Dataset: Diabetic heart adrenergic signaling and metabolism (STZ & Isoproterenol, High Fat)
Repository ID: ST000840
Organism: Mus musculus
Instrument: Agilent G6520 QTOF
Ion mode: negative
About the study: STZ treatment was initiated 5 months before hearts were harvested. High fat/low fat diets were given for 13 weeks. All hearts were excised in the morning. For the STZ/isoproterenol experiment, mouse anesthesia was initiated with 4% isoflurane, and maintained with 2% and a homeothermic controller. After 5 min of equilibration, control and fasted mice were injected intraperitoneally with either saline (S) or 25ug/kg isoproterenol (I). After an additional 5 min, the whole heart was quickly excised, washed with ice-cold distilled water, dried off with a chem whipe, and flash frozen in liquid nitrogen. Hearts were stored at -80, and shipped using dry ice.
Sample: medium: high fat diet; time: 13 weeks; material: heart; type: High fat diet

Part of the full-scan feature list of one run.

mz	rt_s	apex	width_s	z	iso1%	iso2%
306.062	1264	8.0e3	37	1	16	-
232.912	1279	2.1e4	24	-	-	-
286.898	1279	7.2e3	22	1	17	-
272.869	1285	1.3e4	8	1	25	15
384.015	1285	5.2e3	10	-	-	-
116.922	1285	4.6e3	8	-	-	-
362.034	1286	6.5e4	10	1	14	3
194.895	1286	2.4e4	9	-	-	-
134.886	1286	6.7e3	8	1	12	33
176.885	1286	5.0e3	9	-	-	-
195.894	1286	4.6e3	7	-	-	-
710.070	1288	1.3e4	10	1	29	7
384.978	1291	1.5e4	31	-	-	-
444.993	1293	5.8e3	22	1	16	-
348.026	1294	8.3e4	29	-	-	-
406.985	1294	1.4e4	25	1	20	-
210.989	1294	6.5e3	30	-	-	-
424.998	1295	2.5e4	22	-	-	-
717.040	1295	2.1e4	25	1	31	-
135.022	1295	8.9e3	29	-	-	-
695.060	1296	1.1e5	22	1	25	7
1043.096	1296	9.6e3	21	1	44	16
580.948	1296	5.7e3	20	1	32	-
1065.077	1296	5.2e3	22	1	48	27
347.024	1298	6.7e5	29	-	-	-
369.005	1298	4.1e4	32	1	14	-
733.015	1299	6.8e3	26	-	-	-
426.000	1299	4.8e3	22	-	-	-
502.973	1300	2.4e4	21	1	23	-
349.028	1300	1.6e4	29	-	-	-
562.938	1300	5.2e3	21	1	32	-
404.980	1301	7.1e3	32	-	-	-
446.947	1308	2.5e4	11	1	24	9
194.894	1310	5.6e4	12	-	-	-
134.886	1310	2.0e4	9	-	-	-
116.921	1310	9.1e3	11	-	-	-
136.883	1310	7.4e3	9	-	-	-
176.884	1311	1.3e4	11	1	17	-
195.894	1311	9.6e3	12	-	-	-
273.869	1311	6.7e3	12	-	-	-
196.893	1311	5.1e3	12	1	15	-
272.869	1312	2.9e4	12	-	-	-
350.844	1312	6.2e3	12	1	31	24
271.043	1319	5.7e4	8	1	14	3
289.053	1320	7.2e4	8	1	13	2
405.055	1320	7.0e3	7	1	16	-
155.036	1320	5.4e3	8	1	10	-
320.037	1321	5.0e3	10	-	-	-
298.055	1322	1.4e5	8	1	11	3
662.131	1322	2.2e4	9	1	27	15
358.019	1322	9.7e3	8	1	18	5
330.559	1322	7.2e3	9	2	27	-
435.993	1322	4.7e3	9	1	21	13
232.912	1328	1.7e4	16	-	-	-
286.897	1329	5.8e3	12	-	-	-
665.042	1330	7.5e3	10	1	23	11
205.024	1332	7.1e3	12	1	8	-
293.982	1340	8.6e3	20	-	-	-
191.009	1341	1.9e5	17	1	7	2
294.979	1341	3.2e4	20	1	15	7
197.028	1341	1.7e4	19	-	-	-
111.001	1342	4.3e4	18	1	6	-
172.996	1342	5.6e3	19	-	-	-
116.018	1342	4.9e3	16	-	-	-
372.954	1344	4.2e4	21	1	19	-
129.011	1344	7.4e3	19	-	-	-
371.957	1345	1.1e4	21	-	-	-
742.039	1345	7.3e3	11	1	31	9
619.994	1345	6.0e3	10	1	17	-
374.953	1347	4.7e3	21	-	-	-
450.929	1348	6.2e3	24	-	-	-
447.985	1435	1.0e4	12	1	16	-
426.004	1436	9.3e4	11	1	13	3
338.973	1442	2.3e4	13	1	8	3
360.954	1442	4.9e3	12	1	8	-
292.876	1470	6.0e3	80	-	-	-
308.492	1472	1.6e4	19	-	-	-
230.517	1474	3.6e4	18	2	21	-
522.009	1474	8.1e3	13	1	25	12
208.523	1474	7.8e3	17	-	-	-
462.047	1475	1.3e5	14	1	17	4
346.039	1475	5.0e3	14	-	-	-
484.028	1476	1.7e4	14	1	19	-
260.500	1476	8.4e3	17	-	-	-
134.038	1477	6.4e3	16	1	10	-
308.993	1477	4.8e3	19	2	47	-
154.937	1541	1.1e4	318	-	-	-
258.907	1552	7.2e3	342	-	-	-
172.947	1559	1.5e4	327	-	-	-
744.052	1559	6.2e3	11	1	26	-
447.983	1563	4.9e3	11	1	19	-
426.002	1564	3.4e4	10	1	13	3
505.965	1569	4.6e3	24	-	-	-
336.882	1577	5.9e3	238	-	-	-
286.897	1596	7.9e3	140	1	20	-
232.912	1599	2.4e4	275	-	-	-
208.922	1601	5.7e3	67	-	-	-
609.275	1608	1.0e4	10	1	30	-
289.042	1610	7.6e3	13	1	22	-
211.068	1611	3.2e4	11	1	18	5
